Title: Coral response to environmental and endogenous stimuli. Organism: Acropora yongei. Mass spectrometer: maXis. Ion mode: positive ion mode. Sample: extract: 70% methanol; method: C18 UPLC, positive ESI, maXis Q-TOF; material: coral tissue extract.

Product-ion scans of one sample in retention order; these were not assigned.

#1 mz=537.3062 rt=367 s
104.105 [4%]; 107.966 [4%]; 173.082 [4%]; 199.038 [4%]; 203.140 [4%]; 245.128 [4%]; 257.060 [4%]; 277.138 [4%]; 289.142 [5%]; 317.221 [4%]; 321.178 [4%]; 345.208 [5%]; 347.037 [4%]; 349.091 [4%]; 349.165 [4%]; 373.178 [5%]; 458.177 [4%]; 537.304 [100%]

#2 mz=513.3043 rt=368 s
104.105 [32%]; 119.088 [18%]; 121.101 [28%]; 161.136 [16%]; 187.149 [18%]; 196.080 [23%]; 205.127 [18%]; 211.169 [16%]; 249.089 [18%]; 261.220 [16%]; 262.862 [19%]; 269.077 [17%]; 287.136 [17%]; 338.138 [18%]; 450.841 [17%]; 461.232 [16%]; 463.239 [21%]; 513.302 [100%]

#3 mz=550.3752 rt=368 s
107.968 [11%]; 120.085 [9%]; 135.118 [12%]; 159.114 [9%]; 163.072 [12%]; 184.072 [9%]; 192.126 [19%]; 280.118 [11%]; 289.173 [9%]; 324.873 [9%]; 325.042 [10%]; 333.092 [16%]; 360.274 [11%]; 363.285 [10%]; 372.882 [10%]; 379.169 [13%]; 398.169 [10%]; 550.372 [100%]

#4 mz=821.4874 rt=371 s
289.154 [100%]; 290.157 [17%]; 307.163 [14%]; 555.319 [8%]; 556.322 [3%]

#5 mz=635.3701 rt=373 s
104.105 [7%]; 173.132 [4%]; 207.085 [4%]; 231.029 [5%]; 239.176 [5%]; 289.155 [6%]; 300.137 [8%]; 300.186 [5%]; 309.243 [4%]; 314.914 [4%]; 331.235 [4%]; 333.236 [6%]; 369.152 [4%]; 369.204 [100%]; 370.204 [34%]; 371.214 [21%]; 373.043 [4%]; 428.225 [4%]

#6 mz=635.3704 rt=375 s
119.084 [15%]; 201.128 [15%]; 266.053 [14%]; 271.111 [14%]; 289.153 [20%]; 305.096 [14%]; 333.239 [20%]; 369.203 [81%]; 369.241 [17%]; 370.225 [25%]; 370.257 [14%]; 371.218 [100%]; 372.220 [22%]; 440.101 [15%]; 449.191 [14%]; 481.107 [15%]; 535.357 [14%]; 577.348 [15%]

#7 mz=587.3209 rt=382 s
104.109 [11%]; 128.954 [8%]; 161.093 [8%]; 186.043 [8%]; 192.971 [9%]; 213.058 [7%]; 223.056 [8%]; 259.081 [8%]; 303.152 [7%]; 323.225 [10%]; 343.189 [8%]; 410.200 [8%]; 434.201 [8%]; 451.197 [9%]; 464.354 [8%]; 511.230 [7%]; 585.327 [8%]; 587.317 [100%]

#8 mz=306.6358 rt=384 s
111.018 [19%]; 117.066 [19%]; 124.995 [27%]; 131.000 [20%]; 136.928 [100%]; 145.102 [19%]; 149.029 [22%]; 154.941 [38%]; 159.051 [26%]; 171.027 [24%]; 184.071 [30%]; 192.959 [41%]; 205.096 [19%]; 210.968 [33%]; 216.979 [20%]; 240.095 [34%]; 267.112 [22%]; 276.131 [21%]

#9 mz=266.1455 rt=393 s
98.025 [19%]; 98.936 [19%]; 98.983 [100%]; 101.955 [17%]; 109.029 [16%]; 130.998 [25%]; 135.118 [17%]; 138.014 [17%]; 156.035 [46%]; 164.052 [16%]; 166.061 [16%]; 171.001 [22%]; 183.074 [18%]; 193.907 [19%]; 212.147 [16%]; 222.966 [17%]; 235.097 [16%]; 237.041 [16%]

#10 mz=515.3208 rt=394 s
107.963 [19%]; 152.148 [12%]; 163.146 [13%]; 213.169 [16%]; 220.013 [13%]; 221.151 [11%]; 273.864 [13%]; 291.064 [15%]; 302.141 [12%]; 325.165 [13%]; 328.194 [12%]; 338.881 [12%]; 356.157 [12%]; 356.893 [11%]; 359.043 [11%]; 380.180 [11%]; 492.152 [13%]; 515.320 [100%]

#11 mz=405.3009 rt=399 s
91.054 [13%]; 105.069 [13%]; 117.069 [38%]; 121.064 [14%]; 125.988 [15%]; 133.063 [15%]; 135.111 [15%]; 145.105 [16%]; 160.120 [13%]; 178.026 [14%]; 203.177 [16%]; 206.132 [14%]; 231.098 [13%]; 239.964 [16%]; 341.177 [100%]; 342.190 [31%]; 344.424 [14%]; 359.191 [53%]

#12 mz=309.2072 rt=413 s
107.027 [16%]; 109.066 [12%]; 111.042 [19%]; 132.043 [9%]; 137.058 [100%]; 137.136 [10%]; 138.064 [9%]; 139.068 [10%]; 144.093 [9%]; 163.075 [15%]; 163.113 [11%]; 166.128 [14%]; 171.119 [9%]; 177.050 [14%]; 181.098 [10%]; 189.036 [9%]; 201.080 [10%]; 219.093 [12%]

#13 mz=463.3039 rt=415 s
107.966 [15%]; 133.102 [9%]; 136.937 [10%]; 175.148 [8%]; 221.083 [7%]; 274.955 [7%]; 277.973 [7%]; 287.072 [9%]; 294.314 [100%]; 295.324 [9%]; 304.099 [8%]; 312.327 [34%]; 367.224 [7%]; 379.199 [7%]; 392.285 [16%]; 448.339 [12%]; 461.360 [7%]; 463.299 [36%]

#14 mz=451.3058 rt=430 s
147.040 [29%]; 205.118 [28%]; 224.139 [19%]; 251.159 [25%]; 257.013 [18%]; 294.176 [21%]; 305.169 [18%]; 332.196 [33%]; 333.200 [39%]; 334.204 [27%]; 357.206 [19%]; 400.253 [47%]; 401.262 [30%]; 415.282 [100%]; 416.290 [28%]; 433.290 [84%]; 434.300 [33%]; 451.306 [51%]

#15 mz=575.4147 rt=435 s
158.966 [11%]; 226.217 [10%]; 248.166 [11%]; 252.021 [13%]; 266.917 [10%]; 308.068 [11%]; 311.248 [12%]; 346.937 [11%]; 347.875 [10%]; 356.382 [10%]; 390.223 [10%]; 391.232 [10%]; 391.332 [14%]; 426.357 [10%]; 447.766 [14%]; 452.021 [11%]; 506.158 [10%]; 575.411 [100%]

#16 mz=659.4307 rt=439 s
104.119 [5%]; 211.128 [5%]; 250.986 [6%]; 327.194 [4%]; 329.210 [32%]; 330.206 [10%]; 330.232 [4%]; 333.896 [7%]; 353.208 [100%]; 354.210 [28%]; 355.214 [7%]; 385.164 [5%]; 440.794 [5%]; 441.764 [6%]; 470.337 [5%]; 480.282 [5%]; 538.802 [5%]; 539.037 [5%]

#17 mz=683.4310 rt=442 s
151.096 [11%]; 158.963 [10%]; 184.077 [14%]; 295.125 [11%]; 307.185 [10%]; 337.746 [12%]; 352.213 [10%]; 353.207 [100%]; 354.211 [56%]; 355.273 [12%]; 356.927 [10%]; 369.182 [10%]; 401.263 [10%]; 435.827 [11%]; 520.822 [11%]; 557.866 [12%]; 626.779 [10%]; 628.454 [12%]

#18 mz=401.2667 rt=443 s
124.996 [19%]; 126.889 [28%]; 129.024 [33%]; 139.002 [43%]; 156.111 [21%]; 169.016 [20%]; 175.033 [22%]; 188.918 [52%]; 195.050 [20%]; 213.056 [30%]; 221.110 [28%]; 224.932 [26%]; 233.093 [19%]; 288.865 [20%]; 312.204 [21%]; 337.059 [19%]; 387.170 [20%]; 399.310 [100%]

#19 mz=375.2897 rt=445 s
95.084 [17%]; 119.083 [19%]; 123.080 [20%]; 131.084 [17%]; 133.104 [19%]; 143.084 [17%]; 162.095 [18%]; 165.063 [22%]; 167.086 [20%]; 174.144 [16%]; 179.141 [100%]; 193.159 [18%]; 206.158 [18%]; 209.155 [17%]; 287.210 [23%]; 322.889 [22%]; 341.256 [17%]; 357.248 [17%]

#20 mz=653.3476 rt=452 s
158.971 [15%]; 222.105 [16%]; 226.948 [14%]; 237.162 [15%]; 257.133 [14%]; 287.189 [14%]; 407.241 [15%]; 433.313 [17%]; 436.829 [14%]; 502.251 [16%]; 557.280 [14%]; 575.322 [42%]; 576.301 [27%]; 593.338 [23%]; 594.323 [14%]; 635.327 [49%]; 636.333 [23%]; 653.339 [100%]

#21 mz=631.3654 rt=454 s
105.071 [53%]; 121.063 [69%]; 121.103 [86%]; 145.099 [54%]; 149.062 [60%]; 149.097 [56%]; 167.108 [47%]; 171.115 [75%]; 181.121 [56%]; 184.075 [47%]; 199.150 [55%]; 211.149 [65%]; 225.162 [44%]; 227.141 [61%]; 237.165 [60%]; 263.141 [49%]; 275.175 [46%]; 319.206 [100%]

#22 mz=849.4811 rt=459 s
184.071 [21%]; 215.146 [14%]; 228.943 [12%]; 252.897 [15%]; 260.923 [16%]; 294.934 [13%]; 331.101 [15%]; 448.823 [18%]; 577.850 [13%]; 604.853 [12%]; 698.858 [14%]; 701.406 [12%]; 714.443 [13%]; 738.116 [15%]; 744.738 [14%]; 810.509 [13%]; 847.447 [24%]; 849.479 [100%]

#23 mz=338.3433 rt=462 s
100.073 [16%]; 109.102 [13%]; 119.082 [11%]; 133.051 [11%]; 137.066 [13%]; 139.113 [16%]; 150.088 [15%]; 151.148 [16%]; 168.099 [15%]; 197.088 [19%]; 199.945 [17%]; 224.126 [100%]; 224.911 [12%]; 225.125 [16%]; 225.927 [14%]; 265.126 [13%]; 268.960 [16%]; 269.107 [12%]

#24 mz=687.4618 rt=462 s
184.075 [12%]; 249.139 [10%]; 270.977 [7%]; 277.105 [8%]; 284.915 [8%]; 319.206 [7%]; 331.145 [10%]; 353.228 [9%]; 355.225 [100%]; 356.232 [21%]; 357.233 [8%]; 378.325 [7%]; 385.196 [8%]; 407.277 [8%]; 469.868 [9%]; 496.871 [8%]; 575.400 [9%]; 588.429 [8%]

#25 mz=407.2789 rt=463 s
52.042 [18%]; 111.079 [17%]; 112.956 [18%]; 124.116 [19%]; 158.966 [16%]; 179.145 [22%]; 184.082 [17%]; 191.107 [21%]; 212.951 [16%]; 237.087 [16%]; 255.229 [16%]; 281.184 [15%]; 294.900 [15%]; 295.149 [44%]; 296.147 [17%]; 297.157 [15%]; 356.074 [18%]; 407.276 [100%]

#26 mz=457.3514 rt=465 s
159.121 [86%]; 184.069 [70%]; 192.938 [71%]; 210.166 [71%]; 220.932 [59%]; 222.936 [51%]; 245.941 [78%]; 252.953 [79%]; 294.909 [93%]; 322.216 [52%]; 331.222 [100%]; 339.217 [56%]; 352.149 [53%]; 369.247 [59%]; 373.004 [53%]; 405.203 [78%]; 411.315 [68%]; 415.313 [56%]

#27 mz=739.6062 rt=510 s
107.964 [10%]; 193.079 [3%]; 243.132 [3%]; 243.940 [4%]; 294.945 [3%]; 308.865 [4%]; 379.250 [4%]; 381.296 [100%]; 381.352 [4%]; 382.301 [28%]; 383.305 [7%]; 384.676 [4%]; 384.875 [4%]; 395.806 [3%]; 432.888 [3%]; 438.304 [4%]; 539.501 [4%]; 728.573 [4%]

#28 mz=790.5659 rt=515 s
141.165 [16%]; 158.963 [16%]; 172.114 [13%]; 184.072 [100%]; 184.107 [20%]; 186.078 [17%]; 226.958 [21%]; 243.945 [14%]; 254.133 [15%]; 258.905 [13%]; 320.939 [14%]; 353.810 [15%]; 392.897 [13%]; 429.250 [13%]; 453.215 [22%]; 466.878 [16%]; 515.834 [14%]; 790.565 [47%]

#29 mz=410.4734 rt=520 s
109.100 [16%]; 135.114 [9%]; 138.986 [13%]; 150.125 [22%]; 151.129 [10%]; 151.148 [14%]; 179.063 [9%]; 184.071 [13%]; 184.945 [14%]; 186.225 [12%]; 226.954 [12%]; 242.285 [23%]; 252.192 [13%]; 254.962 [12%]; 255.127 [14%]; 327.230 [10%]; 352.187 [12%]; 410.469 [100%]

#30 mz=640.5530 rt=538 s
144.098 [16%]; 164.930 [16%]; 175.960 [17%]; 178.163 [16%]; 195.178 [18%]; 226.945 [18%]; 243.938 [17%]; 297.206 [46%]; 298.224 [32%]; 299.211 [15%]; 300.186 [18%]; 301.017 [15%]; 356.295 [15%]; 359.850 [16%]; 371.142 [16%]; 403.339 [15%]; 450.316 [15%]; 640.546 [100%]

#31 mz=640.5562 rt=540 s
153.160 [45%]; 158.965 [59%]; 175.034 [47%]; 195.174 [43%]; 226.141 [45%]; 226.950 [48%]; 233.919 [44%]; 249.173 [65%]; 282.108 [45%]; 283.102 [63%]; 297.202 [93%]; 298.209 [100%]; 300.903 [48%]; 303.286 [54%]; 356.268 [60%]; 372.907 [66%]; 391.299 [48%]; 440.884 [43%]

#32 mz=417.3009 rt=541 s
80.100 [4%]; 150.126 [8%]; 151.130 [5%]; 158.958 [5%]; 179.134 [6%]; 193.167 [6%]; 195.097 [4%]; 289.239 [4%]; 320.286 [7%]; 349.189 [5%]; 363.291 [22%]; 364.283 [14%]; 385.267 [100%]; 385.342 [6%]; 386.271 [16%]; 387.278 [23%]; 388.297 [5%]; 417.296 [14%]

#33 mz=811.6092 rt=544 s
226.948 [17%]; 235.916 [11%]; 249.161 [14%]; 268.960 [14%]; 285.950 [18%]; 404.925 [20%]; 417.299 [100%]; 418.302 [38%]; 418.421 [12%]; 435.264 [15%]; 461.284 [11%]; 472.899 [14%]; 497.812 [11%]; 540.888 [11%]; 543.947 [11%]; 563.753 [14%]; 672.450 [23%]; 809.541 [11%]

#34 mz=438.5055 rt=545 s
139.119 [5%]; 153.048 [5%]; 167.107 [3%]; 173.053 [6%]; 184.891 [7%]; 185.870 [4%]; 186.217 [6%]; 214.249 [5%]; 253.886 [5%]; 269.058 [2%]; 270.313 [3%]; 271.335 [4%]; 297.178 [6%]; 351.210 [5%]; 353.264 [4%]; 376.187 [3%]; 434.940 [2%]; 438.501 [100%]

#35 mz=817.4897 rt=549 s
146.984 [8%]; 226.948 [15%]; 271.024 [8%]; 280.889 [8%]; 282.910 [9%]; 293.198 [8%]; 320.901 [9%]; 354.849 [8%]; 450.391 [7%]; 474.917 [8%]; 477.321 [10%]; 517.375 [7%]; 543.291 [15%]; 744.877 [9%]; 749.937 [10%]; 757.495 [8%]; 794.771 [7%]; 817.489 [100%]

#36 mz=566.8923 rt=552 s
104.109 [14%]; 158.962 [26%]; 159.964 [14%]; 160.975 [21%]; 207.148 [13%]; 226.950 [100%]; 227.951 [11%]; 228.146 [14%]; 231.083 [12%]; 236.901 [12%]; 268.813 [15%]; 293.139 [13%]; 294.940 [13%]; 345.182 [17%]; 360.319 [11%]; 394.310 [14%]; 451.380 [15%]; 539.990 [13%]

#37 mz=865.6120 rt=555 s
298.022 [8%]; 379.930 [10%]; 391.872 [9%]; 393.293 [69%]; 394.295 [15%]; 395.299 [15%]; 437.175 [8%]; 443.312 [28%]; 444.312 [9%]; 471.374 [8%]; 474.365 [8%]; 481.216 [8%]; 495.300 [100%]; 496.304 [41%]; 497.300 [15%]; 576.913 [8%]; 599.867 [8%]; 850.459 [8%]

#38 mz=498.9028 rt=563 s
90.981 [19%]; 158.965 [100%]; 173.010 [11%]; 182.054 [11%]; 182.893 [13%]; 197.083 [13%]; 218.918 [10%]; 225.107 [13%]; 226.951 [16%]; 261.867 [11%]; 294.940 [25%]; 300.889 [15%]; 305.244 [11%]; 362.221 [11%]; 369.185 [10%]; 385.272 [11%]; 413.344 [12%]; 496.835 [14%]

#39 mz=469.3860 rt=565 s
129.985 [16%]; 136.013 [18%]; 158.965 [13%]; 163.068 [18%]; 184.892 [15%]; 200.958 [11%]; 213.202 [14%]; 243.018 [9%]; 269.866 [12%]; 294.317 [21%]; 335.240 [21%]; 393.309 [15%]; 413.258 [7%]; 466.532 [18%]; 469.388 [100%]

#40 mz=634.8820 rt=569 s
158.962 [27%]; 165.088 [17%]; 175.954 [12%]; 190.922 [18%]; 200.947 [16%]; 226.951 [100%]; 294.905 [13%]; 294.931 [17%]; 304.927 [12%]; 307.138 [13%]; 369.865 [11%]; 410.847 [15%]; 456.838 [12%]; 505.390 [12%]; 532.407 [13%]; 533.390 [12%]; 577.426 [13%]; 583.799 [17%]

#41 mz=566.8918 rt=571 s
90.980 [9%]; 107.963 [8%]; 119.082 [9%]; 158.965 [60%]; 161.015 [8%]; 216.922 [11%]; 218.928 [8%]; 224.869 [9%]; 226.950 [100%]; 236.931 [11%]; 252.872 [12%]; 294.940 [23%]; 320.859 [9%]; 371.223 [9%]; 390.309 [9%]; 393.303 [9%]; 394.298 [9%]; 411.300 [9%]

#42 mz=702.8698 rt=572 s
158.969 [13%]; 161.017 [18%]; 216.919 [30%]; 217.133 [12%]; 218.937 [16%]; 226.950 [100%]; 294.940 [24%]; 295.955 [15%]; 311.255 [14%]; 333.095 [12%]; 349.261 [13%]; 362.926 [26%]; 363.139 [13%]; 430.919 [17%]; 444.390 [14%]; 493.870 [15%]; 598.827 [18%]; 626.779 [15%]

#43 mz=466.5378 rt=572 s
91.983 [12%]; 107.970 [9%]; 125.974 [10%]; 129.053 [12%]; 167.019 [10%]; 177.084 [6%]; 242.276 [15%]; 270.312 [9%]; 277.170 [8%]; 279.145 [13%]; 332.213 [14%]; 368.800 [11%]; 401.168 [8%]; 403.171 [11%]; 407.241 [9%]; 464.344 [9%]; 464.383 [8%]; 466.532 [100%]

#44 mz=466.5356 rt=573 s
124.045 [6%]; 132.982 [6%]; 135.000 [7%]; 158.956 [7%]; 175.106 [8%]; 179.100 [5%]; 214.251 [6%]; 215.258 [10%]; 242.280 [8%]; 293.169 [3%]; 335.190 [7%]; 363.222 [5%]; 379.206 [6%]; 462.566 [5%]; 463.786 [4%]; 464.322 [5%]; 464.515 [3%]; 466.533 [100%]

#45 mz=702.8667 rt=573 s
158.961 [16%]; 177.089 [16%]; 218.928 [14%]; 226.950 [100%]; 227.977 [15%]; 243.945 [15%]; 284.890 [15%]; 293.981 [15%]; 295.943 [15%]; 310.868 [17%]; 321.163 [16%]; 362.934 [20%]; 393.282 [13%]; 422.245 [17%]; 430.893 [17%]; 578.820 [14%]; 633.683 [21%]; 673.837 [16%]

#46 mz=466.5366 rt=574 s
107.968 [5%]; 141.127 [6%]; 158.967 [6%]; 184.988 [4%]; 216.919 [3%]; 242.276 [6%]; 243.942 [4%]; 271.311 [5%]; 305.176 [3%]; 320.183 [6%]; 368.185 [4%]; 383.159 [3%]; 387.209 [4%]; 389.236 [4%]; 409.224 [5%]; 462.091 [4%]; 464.516 [4%]; 466.533 [100%]

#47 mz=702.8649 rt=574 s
132.989 [14%]; 158.963 [13%]; 193.090 [12%]; 208.890 [14%]; 226.953 [100%]; 227.962 [12%]; 233.926 [16%]; 243.948 [14%]; 280.894 [12%]; 294.939 [14%]; 296.877 [17%]; 328.830 [13%]; 361.215 [13%]; 362.881 [15%]; 367.262 [14%]; 430.835 [14%]; 438.870 [17%]; 452.927 [16%]

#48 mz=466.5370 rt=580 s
107.966 [4%]; 135.002 [3%]; 158.973 [3%]; 177.086 [4%]; 184.888 [3%]; 200.857 [3%]; 206.898 [3%]; 216.915 [3%]; 226.956 [3%]; 242.279 [5%]; 243.069 [3%]; 264.855 [4%]; 329.808 [3%]; 370.168 [3%]; 385.182 [3%]; 403.214 [3%]; 464.390 [4%]; 466.532 [100%]

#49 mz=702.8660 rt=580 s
107.967 [26%]; 158.959 [23%]; 226.950 [100%]; 227.959 [13%]; 243.081 [12%]; 244.971 [13%]; 281.110 [13%]; 289.134 [16%]; 294.939 [22%]; 295.928 [15%]; 333.239 [14%]; 335.135 [16%]; 362.925 [17%]; 367.174 [13%]; 394.296 [16%]; 422.878 [12%]; 502.727 [13%]; 561.343 [13%]

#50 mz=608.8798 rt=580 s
135.030 [13%]; 158.966 [14%]; 185.882 [14%]; 200.951 [100%]; 223.093 [12%]; 226.953 [26%]; 237.136 [14%]; 256.944 [12%]; 268.935 [13%]; 279.184 [16%]; 294.851 [12%]; 320.856 [12%]; 322.158 [14%]; 336.923 [19%]; 338.861 [13%]; 505.283 [15%]; 519.282 [14%]; 607.197 [12%]

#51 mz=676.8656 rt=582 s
134.997 [16%]; 190.933 [13%]; 200.950 [100%]; 202.949 [17%]; 250.878 [16%]; 260.928 [14%]; 270.975 [29%]; 280.906 [15%]; 301.203 [14%]; 305.129 [15%]; 336.922 [23%]; 347.154 [19%]; 394.312 [15%]; 411.169 [17%]; 458.328 [13%]; 466.532 [23%]; 467.517 [13%]; 550.765 [19%]

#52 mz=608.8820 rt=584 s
132.989 [14%]; 135.002 [15%]; 176.073 [19%]; 200.951 [100%]; 208.892 [14%]; 225.134 [20%]; 226.953 [17%]; 252.871 [18%]; 265.091 [17%]; 268.929 [18%]; 270.978 [15%]; 294.939 [15%]; 307.225 [15%]; 320.866 [16%]; 335.073 [20%]; 349.167 [18%]; 393.300 [22%]; 497.240 [18%]

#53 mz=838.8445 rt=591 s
120.988 [14%]; 173.077 [17%]; 226.952 [23%]; 227.954 [13%]; 292.966 [14%]; 294.941 [17%]; 294.950 [16%]; 362.926 [29%]; 378.919 [13%]; 394.896 [14%]; 430.918 [24%]; 497.397 [100%]; 498.403 [32%]; 499.407 [15%]; 500.400 [21%]; 505.882 [14%]; 515.908 [15%]; 631.819 [14%]

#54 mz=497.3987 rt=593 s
90.973 [13%]; 139.032 [9%]; 158.962 [100%]; 208.062 [7%]; 219.175 [11%]; 223.090 [9%]; 226.951 [35%]; 271.117 [7%]; 305.165 [10%]; 341.052 [10%]; 348.810 [15%]; 379.241 [10%]; 399.224 [16%]; 449.387 [7%]; 450.244 [10%]; 455.848 [7%]; 494.560 [7%]; 495.380 [8%]

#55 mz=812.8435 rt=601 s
150.123 [34%]; 193.122 [19%]; 202.957 [21%]; 226.946 [31%]; 243.934 [18%]; 268.957 [19%]; 270.972 [21%]; 294.934 [36%]; 336.924 [100%]; 369.199 [18%]; 393.290 [19%]; 404.912 [29%]; 430.899 [40%]; 472.901 [22%]; 475.940 [18%]; 540.869 [19%]; 648.768 [18%]; 742.524 [22%]

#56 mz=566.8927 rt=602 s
90.972 [11%]; 158.962 [68%]; 161.019 [9%]; 182.896 [11%]; 197.967 [12%]; 216.921 [11%]; 226.950 [100%]; 227.956 [10%]; 283.256 [12%]; 301.123 [10%]; 313.318 [14%]; 320.260 [13%]; 372.258 [11%]; 386.221 [10%]; 427.321 [13%]; 542.432 [10%]; 564.856 [11%]; 565.334 [12%]

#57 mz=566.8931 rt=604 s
135.007 [8%]; 140.957 [10%]; 158.965 [63%]; 159.975 [10%]; 163.072 [12%]; 192.947 [9%]; 213.073 [12%]; 226.951 [100%]; 227.954 [9%]; 245.075 [10%]; 265.148 [11%]; 281.165 [10%]; 294.934 [19%]; 307.245 [9%]; 311.157 [9%]; 393.295 [9%]; 412.193 [10%]; 469.333 [11%]

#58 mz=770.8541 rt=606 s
158.965 [29%]; 184.075 [26%]; 218.917 [15%]; 226.951 [100%]; 276.880 [15%]; 294.936 [39%]; 322.171 [15%]; 325.193 [21%]; 327.227 [15%]; 362.924 [46%]; 393.300 [17%]; 430.918 [18%]; 431.928 [16%]; 456.769 [16%]; 500.960 [15%]; 564.377 [16%]; 573.849 [18%]; 701.814 [18%]

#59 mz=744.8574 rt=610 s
164.002 [26%]; 200.949 [100%]; 202.991 [19%]; 226.949 [29%]; 234.933 [19%]; 243.950 [30%]; 268.955 [18%]; 276.884 [20%]; 295.948 [22%]; 304.944 [22%]; 336.930 [32%]; 375.925 [20%]; 404.910 [18%]; 463.209 [20%]; 524.741 [18%]; 600.822 [18%]; 701.470 [17%]; 731.663 [17%]

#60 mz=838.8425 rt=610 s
103.010 [21%]; 158.959 [25%]; 173.078 [17%]; 200.952 [20%]; 216.920 [22%]; 226.951 [23%]; 227.952 [22%]; 303.926 [17%]; 362.921 [43%]; 393.294 [100%]; 394.297 [28%]; 414.265 [20%]; 420.881 [20%]; 430.907 [59%]; 498.898 [26%]; 532.800 [17%]; 540.888 [18%]; 567.819 [20%]

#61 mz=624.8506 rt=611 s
149.098 [20%]; 153.048 [21%]; 158.964 [17%]; 165.016 [16%]; 165.097 [18%]; 200.951 [47%]; 201.949 [16%]; 203.028 [18%]; 216.918 [42%]; 226.948 [100%]; 233.106 [15%]; 243.946 [15%]; 245.110 [18%]; 253.136 [18%]; 258.141 [18%]; 284.086 [16%]; 294.941 [22%]; 622.415 [17%]

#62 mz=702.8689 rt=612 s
156.102 [17%]; 174.944 [18%]; 175.952 [17%]; 200.952 [42%]; 218.920 [20%]; 226.949 [100%]; 237.114 [17%]; 237.169 [18%]; 255.927 [20%]; 294.935 [58%]; 296.868 [28%]; 311.260 [20%]; 362.924 [29%]; 393.290 [28%]; 412.785 [19%]; 430.821 [18%]; 430.906 [23%]; 501.211 [20%]

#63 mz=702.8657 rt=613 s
123.939 [8%]; 158.960 [9%]; 200.951 [9%]; 215.144 [8%]; 216.919 [7%]; 226.952 [100%]; 243.938 [10%]; 294.856 [8%]; 294.936 [19%]; 301.927 [8%]; 316.183 [7%]; 362.926 [16%]; 393.288 [8%]; 404.905 [17%]; 405.373 [8%]; 588.805 [9%]; 636.454 [8%]; 699.322 [9%]

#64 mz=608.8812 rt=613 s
125.134 [12%]; 135.005 [17%]; 191.140 [13%]; 200.953 [100%]; 201.954 [15%]; 213.018 [13%]; 216.920 [20%]; 226.947 [15%]; 230.932 [15%]; 237.125 [18%]; 268.958 [15%]; 273.183 [12%]; 276.201 [14%]; 284.267 [15%]; 311.930 [14%]; 394.300 [14%]; 531.230 [14%]; 606.382 [12%]

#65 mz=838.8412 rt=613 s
158.962 [17%]; 218.152 [17%]; 226.954 [100%]; 255.900 [15%]; 270.977 [18%]; 294.940 [20%]; 326.917 [20%]; 333.954 [19%]; 351.213 [18%]; 362.927 [46%]; 363.937 [20%]; 404.917 [22%]; 429.841 [17%]; 430.915 [25%]; 469.322 [16%]; 511.384 [15%]; 535.362 [18%]; 559.909 [16%]

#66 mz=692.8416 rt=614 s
158.964 [34%]; 200.952 [100%]; 200.987 [16%]; 216.926 [51%]; 218.923 [13%]; 226.952 [79%]; 227.957 [13%]; 228.953 [17%]; 282.899 [16%]; 284.901 [14%]; 295.150 [15%]; 336.926 [23%]; 352.897 [20%]; 353.047 [14%]; 354.893 [13%]; 397.828 [13%]; 421.896 [13%]; 433.360 [12%]

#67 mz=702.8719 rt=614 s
158.964 [42%]; 218.910 [11%]; 226.953 [100%]; 227.951 [16%]; 252.868 [13%]; 282.885 [11%]; 287.976 [17%]; 294.940 [28%]; 296.879 [12%]; 362.928 [40%]; 362.961 [14%]; 370.894 [15%]; 393.296 [12%]; 413.241 [12%]; 430.929 [12%]; 432.929 [14%]; 469.277 [11%]; 699.024 [11%]

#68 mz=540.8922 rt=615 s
132.970 [13%]; 132.986 [13%]; 135.002 [9%]; 158.963 [17%]; 200.955 [100%]; 211.096 [12%]; 233.951 [12%]; 266.962 [15%]; 270.996 [10%]; 287.152 [10%]; 309.141 [9%]; 313.161 [10%]; 320.882 [12%]; 363.181 [11%]; 371.174 [9%]; 407.204 [10%]; 481.269 [13%]; 539.335 [10%]

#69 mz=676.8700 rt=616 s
90.993 [14%]; 158.960 [14%]; 200.954 [100%]; 201.953 [11%]; 226.958 [15%]; 268.952 [13%]; 280.897 [12%]; 336.932 [49%]; 355.106 [11%]; 380.973 [11%]; 404.913 [31%]; 429.148 [13%]; 454.055 [12%]; 472.360 [12%]; 501.433 [12%]; 538.466 [12%]; 540.815 [13%]; 675.355 [13%]

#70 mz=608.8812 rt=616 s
107.969 [11%]; 129.988 [10%]; 141.992 [10%]; 158.965 [11%]; 200.956 [100%]; 208.958 [13%]; 252.874 [12%]; 268.946 [10%]; 270.975 [21%]; 283.257 [12%]; 310.928 [11%]; 334.819 [10%]; 336.936 [10%]; 377.229 [12%]; 417.186 [11%]; 465.332 [11%]; 533.205 [11%]; 605.427 [10%]

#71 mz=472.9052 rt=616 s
101.062 [18%]; 123.117 [14%]; 132.989 [14%]; 135.001 [24%]; 137.007 [14%]; 179.118 [22%]; 185.888 [20%]; 193.026 [16%]; 200.953 [100%]; 205.155 [15%]; 217.103 [20%]; 226.956 [13%]; 254.006 [12%]; 330.185 [18%]; 358.211 [18%]; 430.221 [12%]; 470.377 [10%]; 471.347 [14%]

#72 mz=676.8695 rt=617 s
135.004 [12%]; 137.134 [14%]; 158.960 [23%]; 200.952 [100%]; 226.949 [25%]; 257.923 [10%]; 268.941 [19%]; 269.940 [11%]; 270.984 [13%]; 282.889 [11%]; 295.133 [11%]; 336.929 [25%]; 345.272 [12%]; 349.288 [11%]; 394.303 [24%]; 409.294 [15%]; 421.172 [10%]; 673.504 [12%]

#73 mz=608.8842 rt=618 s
158.956 [14%]; 184.889 [14%]; 200.953 [100%]; 202.990 [14%]; 218.926 [14%]; 226.958 [22%]; 249.173 [14%]; 256.901 [14%]; 265.959 [14%]; 268.943 [15%]; 268.986 [14%]; 322.017 [13%]; 329.246 [13%]; 336.928 [34%]; 420.347 [17%]; 421.229 [13%]; 477.248 [14%]; 503.378 [14%]

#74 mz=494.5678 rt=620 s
134.997 [11%]; 158.958 [7%]; 177.092 [8%]; 200.951 [10%]; 216.919 [7%]; 262.849 [6%]; 291.156 [9%]; 333.150 [9%]; 357.153 [6%]; 360.229 [11%]; 361.204 [6%]; 365.160 [6%]; 387.311 [8%]; 405.189 [6%]; 409.217 [10%]; 446.357 [6%]; 492.316 [11%]; 494.564 [100%]
